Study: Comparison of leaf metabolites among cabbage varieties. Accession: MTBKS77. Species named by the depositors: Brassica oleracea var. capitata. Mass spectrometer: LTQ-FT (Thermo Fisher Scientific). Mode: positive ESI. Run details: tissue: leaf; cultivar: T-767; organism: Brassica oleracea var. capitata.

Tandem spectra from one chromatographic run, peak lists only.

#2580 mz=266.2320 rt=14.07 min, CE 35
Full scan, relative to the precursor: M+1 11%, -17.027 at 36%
166.149: 10 / 166.985: 8 / 192.171: 8 / 201.954: 64
220.170: 5 / 221.247: 10 / 223.074: 5 / 225.112: 8
238.022: 100 / 239.155: 9 / 248.171: 18 / 248.978: 8
250.309: 9 / 251.062: 15

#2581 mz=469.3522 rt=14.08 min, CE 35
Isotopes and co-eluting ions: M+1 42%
257.317: 13 / 307.262: 10 / 322.994: 6 / 347.205: 8
350.096: 8 / 393.962: 8 / 397.687: 4 / 401.761: 7
411.121: 4 / 412.798: 7 / 433.304: 16 / 435.283: 7
451.008: 100 / 453.083: 12

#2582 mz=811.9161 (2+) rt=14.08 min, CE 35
666.168: 13 / 680.444: 54 / 722.863: 14 / 728.118: 8
736.794: 100 / 737.521: 47 / 788.562: 20 / 793.670: 11
802.218: 9 / 1066.523: 7 / 1164.531: 8 / 1165.575: 18
1166.611: 6 / 1222.541: 8

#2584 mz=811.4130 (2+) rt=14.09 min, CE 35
666.183: 11 / 679.817: 14 / 680.540: 42 / 722.771: 13
723.520: 6 / 728.088: 7 / 736.744: 100 / 737.457: 34
788.286: 21 / 793.599: 8 / 1066.437: 8 / 1164.509: 13
1165.605: 15 / 1222.596: 7

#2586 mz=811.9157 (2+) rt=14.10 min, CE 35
666.181: 14 / 666.977: 11 / 680.208: 38 / 680.894: 55
722.826: 13 / 736.772: 100 / 737.486: 90 / 788.677: 38
793.718: 11 / 1066.559: 10 / 1164.555: 10 / 1165.576: 22
1166.581: 17 / 1222.653: 9

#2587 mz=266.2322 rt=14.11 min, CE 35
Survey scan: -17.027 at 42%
119.079: 3 / 166.164: 5 / 167.136: 5 / 199.219: 4
202.083: 34 / 220.155: 3 / 223.052: 5 / 225.135: 8
238.025: 100 / 248.176: 17 / 249.083: 15 / 249.961: 12
251.012: 28 / 252.030: 3

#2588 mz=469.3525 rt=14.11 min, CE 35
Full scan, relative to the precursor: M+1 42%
250.920: 42 / 307.041: 47 / 331.103: 37 / 335.246: 47
351.106: 28 / 355.025: 39 / 367.234: 22 / 372.176: 90
409.685: 23 / 425.237: 36 / 445.981: 34 / 451.041: 100
452.260: 44 / 461.078: 80

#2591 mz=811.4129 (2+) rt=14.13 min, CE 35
666.138: 14 / 680.121: 53 / 680.979: 9 / 722.743: 13
736.601: 100 / 737.512: 18 / 788.142: 17 / 793.544: 7
801.711: 6 / 1065.556: 6 / 1164.550: 16 / 1165.569: 11
1221.543: 6 / 1222.631: 5

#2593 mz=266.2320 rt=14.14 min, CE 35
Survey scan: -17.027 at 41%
161.039: 3 / 166.146: 11 / 173.964: 9 / 202.058: 53
221.974: 4 / 222.969: 3 / 225.063: 3 / 237.998: 100
238.962: 4 / 242.859: 4 / 248.024: 10 / 249.135: 17
249.965: 5 / 250.941: 20

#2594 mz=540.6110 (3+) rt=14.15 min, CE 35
252.894: 32 / 316.392: 22 / 327.247: 19 / 329.097: 19
377.765: 28 / 379.029: 85 / 444.294: 42 / 465.295: 21
479.761: 28 / 522.168: 29 / 523.279: 81 / 680.061: 28
736.267: 100 / 907.275: 35

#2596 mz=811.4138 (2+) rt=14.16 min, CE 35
666.170: 18 / 680.121: 52 / 680.891: 17 / 722.751: 14
728.096: 6 / 736.319: 34 / 736.999: 100 / 788.228: 19
788.992: 8 / 793.983: 7 / 1066.508: 6 / 1164.514: 11
1165.547: 18 / 1222.641: 7

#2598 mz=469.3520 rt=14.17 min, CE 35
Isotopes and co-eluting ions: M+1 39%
168.126: 46 / 235.030: 31 / 284.030: 40 / 307.123: 96
359.907: 39 / 364.330: 32 / 388.998: 34 / 409.668: 31
423.262: 73 / 428.717: 67 / 438.662: 53 / 445.887: 40
450.793: 100 / 451.759: 54

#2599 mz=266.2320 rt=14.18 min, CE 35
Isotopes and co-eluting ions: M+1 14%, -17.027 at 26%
166.076: 11 / 167.069: 8 / 173.990: 7 / 201.953: 63
222.020: 5 / 223.085: 6 / 225.059: 6 / 236.170: 6
237.952: 100 / 239.140: 8 / 247.832: 6 / 249.230: 16
250.268: 13 / 251.194: 25

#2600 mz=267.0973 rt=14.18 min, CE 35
175.081: 14 / 197.202: 12 / 203.218: 19 / 204.096: 14
221.102: 21 / 225.158: 13 / 226.036: 14 / 231.053: 17
235.135: 12 / 239.033: 24 / 240.027: 17 / 249.063: 100
250.235: 21 / 251.226: 31

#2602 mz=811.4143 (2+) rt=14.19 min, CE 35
666.134: 12 / 680.128: 56 / 681.113: 12 / 722.655: 18
727.790: 5 / 736.694: 100 / 737.527: 18 / 787.849: 6
788.569: 17 / 793.591: 8 / 1065.514: 6 / 1164.535: 12
1165.568: 13 / 1221.730: 7

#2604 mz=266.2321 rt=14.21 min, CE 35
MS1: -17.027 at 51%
166.161: 10 / 167.051: 4 / 174.155: 8 / 202.065: 73
202.997: 7 / 209.115: 4 / 220.193: 16 / 238.030: 100
238.992: 7 / 248.311: 35 / 249.025: 44 / 250.246: 14
251.024: 41 / 251.852: 5

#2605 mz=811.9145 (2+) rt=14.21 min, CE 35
666.159: 14 / 667.027: 14 / 680.507: 82 / 681.436: 15
723.629: 18 / 736.869: 92 / 737.666: 100 / 789.041: 35
793.816: 10 / 794.433: 10 / 802.554: 10 / 1164.715: 12
1165.605: 16 / 1166.482: 18

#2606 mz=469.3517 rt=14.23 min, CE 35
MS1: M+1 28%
216.839: 25 / 313.222: 14 / 329.031: 13 / 352.199: 11
362.197: 15 / 377.250: 18 / 389.036: 13 / 421.276: 18
423.358: 17 / 426.156: 11 / 441.097: 15 / 442.229: 11
451.266: 100 / 452.116: 16

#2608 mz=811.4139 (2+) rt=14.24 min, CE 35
666.108: 13 / 679.809: 24 / 680.423: 27 / 681.048: 8
722.316: 7 / 723.056: 11 / 736.645: 100 / 737.471: 25
788.185: 20 / 793.658: 9 / 1065.408: 7 / 1164.572: 15
1165.619: 12 / 1221.596: 7

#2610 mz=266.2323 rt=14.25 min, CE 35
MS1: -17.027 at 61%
161.196: 6 / 166.070: 5 / 174.083: 6 / 195.162: 7
202.003: 46 / 203.142: 12 / 220.171: 8 / 222.757: 12
224.854: 8 / 238.027: 100 / 248.244: 13 / 248.985: 9
250.017: 6 / 251.027: 36

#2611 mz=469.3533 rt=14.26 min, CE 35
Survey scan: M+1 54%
253.102: 21 / 269.004: 23 / 310.180: 20 / 321.130: 13
377.365: 21 / 379.821: 15 / 380.965: 26 / 390.473: 33
416.120: 24 / 447.696: 66 / 451.073: 100 / 452.870: 46
460.432: 17 / 466.274: 19

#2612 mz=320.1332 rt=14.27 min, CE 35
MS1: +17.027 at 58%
109.100: 5 / 112.147: 6 / 140.147: 14 / 141.089: 30
158.161: 25 / 179.939: 3 / 256.973: 6 / 267.135: 9
275.155: 4 / 279.061: 2 / 284.031: 16 / 302.077: 100
302.969: 20 / 304.374: 3

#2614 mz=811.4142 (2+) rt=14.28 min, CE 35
666.145: 13 / 680.110: 53 / 681.019: 10 / 722.659: 12
736.644: 100 / 737.473: 23 / 787.790: 8 / 788.590: 15
793.342: 5 / 794.015: 6 / 1065.503: 6 / 1066.531: 5
1164.614: 14 / 1165.628: 12

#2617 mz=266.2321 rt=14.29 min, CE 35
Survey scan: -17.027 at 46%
138.033: 5 / 165.947: 5 / 166.816: 5 / 174.126: 7
202.055: 54 / 223.163: 14 / 225.046: 10 / 237.929: 100
239.140: 11 / 248.135: 16 / 249.087: 21 / 250.101: 16
250.985: 28 / 264.072: 4

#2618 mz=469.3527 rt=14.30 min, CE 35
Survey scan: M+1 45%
231.139: 20 / 287.017: 10 / 316.228: 25 / 323.392: 15
338.756: 15 / 343.399: 9 / 362.284: 25 / 371.143: 21
404.897: 19 / 422.770: 39 / 439.328: 17 / 450.950: 100
452.222: 30 / 460.916: 17

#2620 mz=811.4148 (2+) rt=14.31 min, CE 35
665.967: 9 / 666.639: 10 / 680.172: 64 / 681.036: 11
722.690: 15 / 736.308: 45 / 736.972: 100 / 737.918: 8
788.140: 19 / 793.970: 9 / 1164.502: 13 / 1165.618: 14
1221.650: 7 / 1222.603: 7

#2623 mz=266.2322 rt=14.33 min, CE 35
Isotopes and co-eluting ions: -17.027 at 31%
160.129: 4 / 165.985: 4 / 174.098: 3 / 192.050: 7
201.997: 40 / 210.769: 4 / 223.172: 10 / 238.034: 100
239.080: 8 / 242.729: 4 / 248.283: 22 / 249.177: 22
250.211: 9 / 251.077: 27

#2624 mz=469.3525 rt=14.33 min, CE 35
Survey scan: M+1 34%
242.076: 48 / 258.991: 41 / 284.260: 28 / 295.172: 41
319.234: 33 / 354.089: 25 / 399.229: 28 / 405.222: 38
407.326: 32 / 409.262: 51 / 412.227: 32 / 427.116: 42
451.322: 100 / 453.304: 44

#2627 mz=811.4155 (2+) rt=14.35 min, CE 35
666.136: 12 / 680.127: 47 / 680.987: 11 / 722.951: 12
736.640: 100 / 737.551: 16 / 788.225: 16 / 788.904: 5
793.242: 7 / 794.177: 6 / 1065.561: 6 / 1164.529: 15
1165.538: 13 / 1222.603: 6

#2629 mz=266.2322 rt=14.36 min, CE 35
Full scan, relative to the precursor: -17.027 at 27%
109.082: 6 / 161.065: 4 / 166.056: 15 / 167.038: 7
195.884: 5 / 201.917: 74 / 203.049: 5 / 222.261: 5
223.114: 11 / 225.161: 8 / 238.037: 100 / 248.067: 8
249.032: 24 / 251.019: 32

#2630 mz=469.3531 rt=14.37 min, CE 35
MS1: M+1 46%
301.691: 29 / 307.156: 22 / 308.073: 48 / 308.698: 60
312.104: 35 / 342.837: 38 / 355.834: 25 / 377.972: 73
381.664: 64 / 421.068: 23 / 422.941: 100 / 428.077: 40
445.259: 25 / 451.150: 90

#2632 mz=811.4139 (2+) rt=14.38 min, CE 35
666.116: 14 / 680.111: 56 / 680.943: 13 / 722.682: 14
736.345: 62 / 737.087: 100 / 787.886: 12 / 788.522: 18
794.095: 7 / 801.742: 10 / 1065.492: 8 / 1164.500: 22
1165.517: 15 / 1221.572: 8

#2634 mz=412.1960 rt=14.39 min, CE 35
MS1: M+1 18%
147.157: 2 / 191.156: 100 / 343.878: 2 / 353.105: 36

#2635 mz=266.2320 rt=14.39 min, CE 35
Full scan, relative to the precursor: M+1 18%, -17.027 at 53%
161.027: 8 / 166.161: 15 / 174.066: 13 / 175.227: 6
201.961: 55 / 222.156: 7 / 223.083: 8 / 225.150: 8
237.912: 100 / 239.160: 8 / 248.114: 16 / 249.091: 30
249.971: 7 / 251.024: 41

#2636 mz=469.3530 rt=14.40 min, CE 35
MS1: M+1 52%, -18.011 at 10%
235.283: 30 / 284.222: 56 / 304.728: 24 / 308.176: 35
325.171: 37 / 330.851: 62 / 353.024: 31 / 379.115: 36
405.094: 30 / 423.273: 23 / 424.839: 38 / 427.893: 35
442.797: 42 / 451.491: 100

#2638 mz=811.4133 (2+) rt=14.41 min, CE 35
666.220: 14 / 680.179: 49 / 680.897: 11 / 722.744: 11
736.709: 100 / 737.555: 23 / 788.259: 17 / 788.984: 7
793.531: 12 / 1066.530: 6 / 1164.506: 13 / 1165.606: 15
1221.552: 7 / 1222.589: 6

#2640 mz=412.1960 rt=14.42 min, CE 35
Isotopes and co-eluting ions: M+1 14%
147.124: 2 / 191.086: 100 / 343.883: 2 / 353.019: 36

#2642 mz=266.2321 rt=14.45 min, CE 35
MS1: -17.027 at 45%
166.092: 11 / 174.185: 8 / 202.077: 38 / 202.983: 8
220.057: 5 / 222.846: 7 / 225.101: 9 / 238.014: 100
239.244: 5 / 245.990: 5 / 248.075: 11 / 249.155: 23
250.069: 10 / 251.040: 22

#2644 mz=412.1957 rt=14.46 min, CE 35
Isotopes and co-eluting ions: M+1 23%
147.163: 2 / 191.108: 100 / 344.033: 1 / 353.106: 38

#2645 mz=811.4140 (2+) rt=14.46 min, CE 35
665.820: 10 / 666.457: 14 / 680.128: 53 / 680.906: 16
722.435: 9 / 723.066: 12 / 727.990: 8 / 736.380: 54
737.039: 100 / 787.837: 10 / 788.578: 18 / 1065.512: 9
1164.528: 17 / 1165.514: 15

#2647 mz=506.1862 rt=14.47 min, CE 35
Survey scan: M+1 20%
147.120: 46 / 165.079: 100 / 308.005: 11 / 308.898: 59
325.250: 22 / 326.270: 37 / 326.882: 90 / 344.120: 14
428.032: 12 / 464.769: 12 / 470.220: 15 / 470.924: 14
487.525: 15 / 488.462: 52

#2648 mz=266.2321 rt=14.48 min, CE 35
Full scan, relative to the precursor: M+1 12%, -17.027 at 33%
138.126: 7 / 166.148: 5 / 167.120: 11 / 174.029: 6
175.166: 5 / 202.095: 47 / 220.059: 17 / 221.100: 5
223.095: 5 / 238.012: 100 / 239.121: 7 / 248.179: 18
249.266: 11 / 250.766: 29

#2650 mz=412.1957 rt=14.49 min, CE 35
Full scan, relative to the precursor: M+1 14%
147.195: 2 / 191.099: 100 / 343.993: 1 / 353.144: 33

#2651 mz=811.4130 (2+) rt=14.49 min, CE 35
666.171: 18 / 680.147: 68 / 680.996: 17 / 722.666: 16
736.297: 54 / 737.022: 100 / 787.819: 8 / 788.552: 24
793.286: 9 / 1066.462: 8 / 1164.553: 18 / 1165.549: 16
1221.563: 9 / 1222.511: 8

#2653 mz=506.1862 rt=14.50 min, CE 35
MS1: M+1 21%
147.076: 56 / 165.130: 100 / 308.930: 41 / 324.825: 24
327.270: 22 / 343.738: 10 / 372.914: 6 / 386.107: 13
460.444: 7 / 463.970: 9 / 470.957: 18 / 488.400: 57
489.529: 25 / 496.117: 13

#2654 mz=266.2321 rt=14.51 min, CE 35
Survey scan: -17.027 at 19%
174.094: 10 / 192.188: 6 / 202.020: 52 / 202.878: 4
220.055: 38 / 221.175: 5 / 223.131: 12 / 225.054: 6
237.996: 100 / 239.024: 9 / 248.114: 22 / 249.205: 25
250.158: 9 / 251.031: 27

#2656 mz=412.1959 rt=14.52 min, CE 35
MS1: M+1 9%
147.106: 2 / 191.102: 100 / 343.997: 2 / 353.052: 39

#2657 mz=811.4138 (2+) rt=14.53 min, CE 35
666.078: 16 / 680.136: 71 / 681.084: 13 / 722.721: 14
736.324: 62 / 737.122: 100 / 788.221: 24 / 789.025: 10
793.636: 8 / 802.140: 8 / 1065.492: 8 / 1164.544: 18
1165.621: 14 / 1221.577: 7

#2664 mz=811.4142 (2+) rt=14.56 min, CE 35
666.186: 14 / 680.136: 59 / 680.947: 14 / 722.730: 17
736.335: 47 / 737.017: 100 / 788.155: 17 / 793.339: 12
801.826: 8 / 1065.543: 9 / 1164.481: 19 / 1165.556: 19
1221.794: 8 / 1222.659: 10

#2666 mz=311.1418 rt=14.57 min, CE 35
120.208: 6 / 146.142: 3 / 166.130: 100

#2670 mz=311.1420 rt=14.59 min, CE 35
120.097: 6 / 146.129: 3 / 166.145: 100

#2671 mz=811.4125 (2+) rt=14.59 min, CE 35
666.201: 11 / 679.802: 18 / 680.486: 42 / 723.058: 9
736.651: 100 / 737.439: 21 / 788.180: 15 / 793.617: 6
1065.526: 7 / 1066.477: 5 / 1164.528: 12 / 1165.557: 12
1221.536: 5 / 1222.600: 6

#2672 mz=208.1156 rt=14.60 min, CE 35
127.831: 8 / 134.161: 24 / 138.080: 29 / 146.172: 15
149.147: 7 / 162.143: 12 / 167.016: 100 / 175.998: 8
180.025: 11 / 185.030: 32 / 188.054: 10 / 190.074: 51
191.149: 14 / 196.072: 6

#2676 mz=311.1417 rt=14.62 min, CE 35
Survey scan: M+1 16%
120.223: 6 / 146.079: 2 / 166.084: 100

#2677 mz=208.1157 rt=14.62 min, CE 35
133.179: 13 / 138.076: 46 / 146.184: 28 / 147.170: 14
149.082: 8 / 152.173: 60 / 162.067: 14 / 164.062: 9
167.048: 100 / 180.212: 20 / 185.042: 24 / 188.167: 11
190.072: 82 / 191.078: 29

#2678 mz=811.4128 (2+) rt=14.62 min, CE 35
666.543: 18 / 680.159: 77 / 681.116: 13 / 722.744: 18
736.288: 52 / 736.891: 100 / 737.561: 31 / 788.565: 19
793.233: 8 / 794.212: 12 / 1066.498: 8 / 1164.574: 22
1165.526: 17 / 1221.662: 9

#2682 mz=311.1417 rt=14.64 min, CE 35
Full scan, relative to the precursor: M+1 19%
120.161: 6 / 146.113: 3 / 166.114: 100

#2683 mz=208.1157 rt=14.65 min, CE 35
89.082: 8 / 138.049: 64 / 146.107: 23 / 151.113: 34
152.186: 38 / 162.141: 9 / 164.100: 19 / 166.010: 10
167.041: 100 / 180.118: 13 / 185.033: 22 / 187.903: 10
190.133: 98 / 191.174: 13

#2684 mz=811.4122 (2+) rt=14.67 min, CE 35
666.146: 14 / 679.868: 20 / 680.515: 43 / 722.612: 9
723.249: 7 / 736.660: 100 / 737.524: 27 / 788.219: 16
789.011: 7 / 793.976: 8 / 1065.467: 7 / 1066.545: 6
1164.556: 13 / 1165.490: 15

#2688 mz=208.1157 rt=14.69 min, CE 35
89.109: 10 / 133.153: 13 / 134.121: 16 / 137.999: 37
145.170: 5 / 146.103: 12 / 151.140: 27 / 162.155: 8
164.180: 4 / 166.949: 100 / 184.996: 17 / 190.199: 55
191.080: 5 / 193.175: 6

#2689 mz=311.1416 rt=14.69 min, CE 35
120.148: 5 / 146.140: 2 / 166.077: 100 / 182.047: 3
264.905: 1 / 282.991: 1

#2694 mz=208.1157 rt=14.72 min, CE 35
132.979: 8 / 134.127: 22 / 138.150: 42 / 144.862: 8
146.147: 20 / 151.178: 20 / 162.076: 9 / 164.080: 4
167.028: 100 / 180.064: 11 / 185.080: 26 / 188.025: 6
190.090: 37 / 190.923: 5

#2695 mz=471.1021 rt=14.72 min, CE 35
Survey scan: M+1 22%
158.005: 3 / 162.188: 3 / 179.189: 11 / 199.086: 6
239.026: 2 / 256.149: 6 / 267.181: 8 / 274.224: 5
278.088: 4 / 308.119: 31 / 325.179: 6 / 341.951: 100
396.178: 77 / 453.092: 33

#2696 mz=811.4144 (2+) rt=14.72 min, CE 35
666.138: 21 / 680.100: 77 / 680.891: 9 / 722.778: 19
736.339: 59 / 736.996: 100 / 788.167: 27 / 793.091: 11
794.009: 8 / 801.805: 9 / 1065.541: 9 / 1066.489: 8
1164.519: 22 / 1165.561: 20

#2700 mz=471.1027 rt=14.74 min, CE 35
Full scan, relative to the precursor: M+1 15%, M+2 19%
158.029: 3 / 179.080: 9 / 199.089: 2 / 221.116: 3
256.097: 5 / 267.098: 10 / 274.157: 5 / 278.096: 3
308.055: 33 / 325.085: 3 / 341.998: 100 / 396.152: 65
407.220: 2 / 453.089: 22

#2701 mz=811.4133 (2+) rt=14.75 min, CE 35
666.136: 23 / 680.133: 70 / 680.994: 15 / 722.651: 17
727.766: 8 / 736.330: 63 / 737.006: 100 / 788.253: 22
793.179: 11 / 801.763: 9 / 1065.507: 7 / 1164.462: 19
1165.540: 16 / 1222.560: 7

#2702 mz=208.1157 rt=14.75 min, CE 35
138.119: 36 / 145.135: 5 / 146.163: 10 / 151.082: 21
152.078: 37 / 164.172: 2 / 167.095: 100 / 176.202: 3
180.178: 6 / 185.000: 16 / 188.115: 3 / 190.185: 27
191.061: 10 / 193.143: 3

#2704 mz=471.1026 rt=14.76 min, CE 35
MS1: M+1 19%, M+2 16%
162.116: 3 / 179.085: 11 / 245.134: 4 / 255.960: 4
267.035: 10 / 272.080: 4 / 274.217: 7 / 278.317: 4
308.178: 30 / 325.104: 6 / 341.983: 100 / 396.150: 72
407.079: 4 / 453.108: 22

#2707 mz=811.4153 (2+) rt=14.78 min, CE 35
666.078: 15 / 680.120: 62 / 681.022: 12 / 722.707: 17
736.360: 62 / 737.148: 100 / 788.481: 23 / 793.833: 14
1065.456: 9 / 1164.470: 19 / 1165.561: 19 / 1166.578: 7
1221.560: 9 / 1222.627: 7

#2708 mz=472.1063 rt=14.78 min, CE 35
179.089: 12 / 180.090: 9 / 200.203: 10 / 267.001: 8
267.997: 9 / 308.115: 19 / 309.135: 29 / 326.047: 9
342.068: 73 / 343.071: 100 / 396.093: 33 / 397.102: 94
453.390: 15 / 454.124: 30

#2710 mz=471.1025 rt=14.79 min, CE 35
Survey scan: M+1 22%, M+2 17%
162.034: 2 / 179.106: 9 / 199.059: 4 / 245.077: 3
256.149: 5 / 267.030: 7 / 274.253: 5 / 278.211: 2
308.102: 31 / 325.065: 7 / 342.096: 100 / 396.094: 60
407.143: 3 / 453.057: 20

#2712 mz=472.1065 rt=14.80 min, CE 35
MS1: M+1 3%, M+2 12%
179.178: 12 / 199.163: 4 / 256.171: 4 / 257.204: 4
266.970: 8 / 274.124: 6 / 308.025: 24 / 309.210: 12
342.020: 100 / 343.147: 52 / 396.072: 47 / 397.086: 45
453.026: 19 / 454.050: 19

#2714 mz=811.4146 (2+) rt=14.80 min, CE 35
666.164: 11 / 680.104: 46 / 681.025: 9 / 722.633: 12
736.601: 100 / 737.487: 20 / 788.123: 16 / 788.933: 5
793.587: 7 / 802.022: 6 / 1065.544: 7 / 1164.500: 13
1165.544: 12 / 1222.552: 6

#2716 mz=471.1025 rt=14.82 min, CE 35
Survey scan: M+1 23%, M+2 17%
162.070: 2 / 179.187: 10 / 199.180: 3 / 233.232: 2
257.164: 2 / 267.095: 9 / 274.189: 6 / 278.121: 2
308.110: 36 / 325.203: 3 / 342.114: 100 / 396.061: 72
407.211: 3 / 453.159: 30

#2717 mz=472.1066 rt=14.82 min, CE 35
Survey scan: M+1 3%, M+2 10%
179.100: 16 / 267.042: 11 / 268.080: 7 / 275.230: 8
308.127: 33 / 309.143: 21 / 325.075: 7 / 326.165: 7
342.038: 100 / 343.055: 80 / 396.096: 48 / 397.153: 67
453.120: 14 / 454.062: 24

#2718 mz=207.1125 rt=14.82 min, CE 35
118.955: 2 / 133.155: 46 / 145.154: 31 / 147.057: 3
151.194: 100 / 161.114: 3 / 163.207: 3 / 165.148: 1
166.030: 2 / 175.121: 3 / 179.098: 3 / 183.955: 2
189.046: 10 / 189.981: 2

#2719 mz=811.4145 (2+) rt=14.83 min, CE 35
665.820: 10 / 666.574: 24 / 680.140: 69 / 680.984: 21
722.710: 22 / 736.459: 80 / 737.089: 100 / 737.885: 8
788.554: 26 / 1065.481: 8 / 1066.524: 8 / 1164.410: 16
1165.502: 20 / 1222.659: 12

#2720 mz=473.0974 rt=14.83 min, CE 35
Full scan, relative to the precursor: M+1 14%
179.015: 9 / 269.141: 7 / 274.200: 6 / 308.102: 20
309.259: 11 / 310.172: 9 / 342.068: 34 / 343.069: 55
344.084: 100 / 396.040: 6 / 397.108: 32 / 398.102: 69
454.132: 13 / 455.099: 27

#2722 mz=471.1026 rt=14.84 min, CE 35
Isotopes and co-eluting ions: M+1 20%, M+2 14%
179.104: 9 / 199.105: 4 / 245.037: 4 / 256.085: 3
267.094: 11 / 272.077: 3 / 274.080: 3 / 278.166: 5
308.135: 25 / 325.075: 6 / 342.032: 100 / 396.061: 66
407.035: 5 / 453.182: 21

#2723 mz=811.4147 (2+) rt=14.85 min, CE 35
666.548: 13 / 680.093: 62 / 680.928: 16 / 722.566: 13
736.371: 62 / 736.997: 100 / 788.228: 20 / 789.108: 9
793.250: 8 / 793.977: 10 / 1065.499: 10 / 1164.561: 21
1165.581: 16 / 1222.610: 8

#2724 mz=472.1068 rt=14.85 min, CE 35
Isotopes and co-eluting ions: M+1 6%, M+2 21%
179.147: 10 / 245.009: 6 / 267.043: 6 / 268.119: 6
274.152: 4 / 308.075: 20 / 309.168: 16 / 342.030: 100
343.023: 61 / 396.184: 48 / 397.172: 60 / 408.125: 4
453.191: 13 / 454.097: 27

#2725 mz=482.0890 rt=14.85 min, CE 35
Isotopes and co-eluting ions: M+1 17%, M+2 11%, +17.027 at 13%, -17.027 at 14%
187.071: 27 / 283.185: 32 / 308.015: 20 / 320.090: 25
337.855: 18 / 345.201: 18 / 384.806: 77 / 393.088: 24
418.432: 27 / 423.337: 22 / 440.812: 32 / 450.936: 31
463.905: 36 / 465.089: 100

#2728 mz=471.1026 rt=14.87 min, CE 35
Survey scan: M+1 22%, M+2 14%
162.112: 4 / 179.165: 11 / 199.172: 6 / 244.954: 3
256.189: 5 / 267.009: 12 / 274.126: 7 / 308.085: 30
325.082: 3 / 341.985: 100 / 396.043: 79 / 406.956: 4
452.495: 3 / 453.122: 22

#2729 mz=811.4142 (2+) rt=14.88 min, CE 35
666.152: 12 / 679.845: 19 / 680.502: 42 / 722.748: 15
736.679: 100 / 737.480: 27 / 788.290: 14 / 793.164: 5
1065.513: 7 / 1066.556: 6 / 1164.499: 12 / 1165.499: 14
1221.505: 6 / 1222.571: 6

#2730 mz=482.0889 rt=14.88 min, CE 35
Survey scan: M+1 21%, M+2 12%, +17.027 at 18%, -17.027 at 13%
230.211: 12 / 320.184: 32 / 329.390: 16 / 337.351: 29
349.234: 18 / 349.904: 15 / 371.248: 13 / 384.857: 100
395.268: 16 / 438.013: 12 / 440.961: 28 / 458.318: 15
464.221: 31 / 465.122: 22

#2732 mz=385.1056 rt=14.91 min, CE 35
146.096: 9 / 205.047: 1 / 223.122: 100 / 247.229: 1
265.155: 1 / 289.115: 2 / 331.070: 2 / 349.100: 1
352.151: 4 / 367.027: 8 / 368.005: 1

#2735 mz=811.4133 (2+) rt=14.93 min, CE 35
666.139: 13 / 679.859: 19 / 680.498: 30 / 722.696: 11
736.677: 100 / 737.479: 21 / 788.495: 16 / 793.538: 8
1065.494: 5 / 1066.451: 6 / 1164.537: 13 / 1165.576: 14
1166.604: 5 / 1222.634: 6

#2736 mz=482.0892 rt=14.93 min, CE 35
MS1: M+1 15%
259.157: 24 / 283.238: 22 / 319.929: 100 / 337.019: 60
358.263: 37 / 384.726: 57 / 435.961: 19 / 443.753: 35
447.888: 20 / 458.329: 63 / 463.175: 30 / 464.217: 96
465.261: 32 / 472.509: 23

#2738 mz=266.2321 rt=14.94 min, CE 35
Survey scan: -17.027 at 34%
166.090: 10 / 174.190: 5 / 175.973: 4 / 194.079: 4
202.059: 48 / 220.080: 7 / 220.973: 4 / 222.146: 5
225.110: 10 / 237.943: 100 / 239.002: 6 / 249.196: 10
250.094: 9 / 251.082: 26

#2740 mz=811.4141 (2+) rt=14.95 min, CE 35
666.279: 15 / 679.740: 17 / 680.439: 48 / 723.103: 13
736.705: 100 / 737.464: 28 / 788.273: 20 / 789.111: 7
793.648: 14 / 802.011: 7 / 1066.507: 7 / 1164.560: 14
1165.573: 17 / 1166.671: 7

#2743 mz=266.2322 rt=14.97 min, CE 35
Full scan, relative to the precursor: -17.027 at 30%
165.874: 9 / 167.060: 11 / 174.051: 14 / 202.058: 71
202.980: 10 / 220.106: 20 / 223.053: 8 / 224.950: 16
237.943: 100 / 238.997: 13 / 248.123: 16 / 249.124: 26
250.257: 31 / 251.124: 33
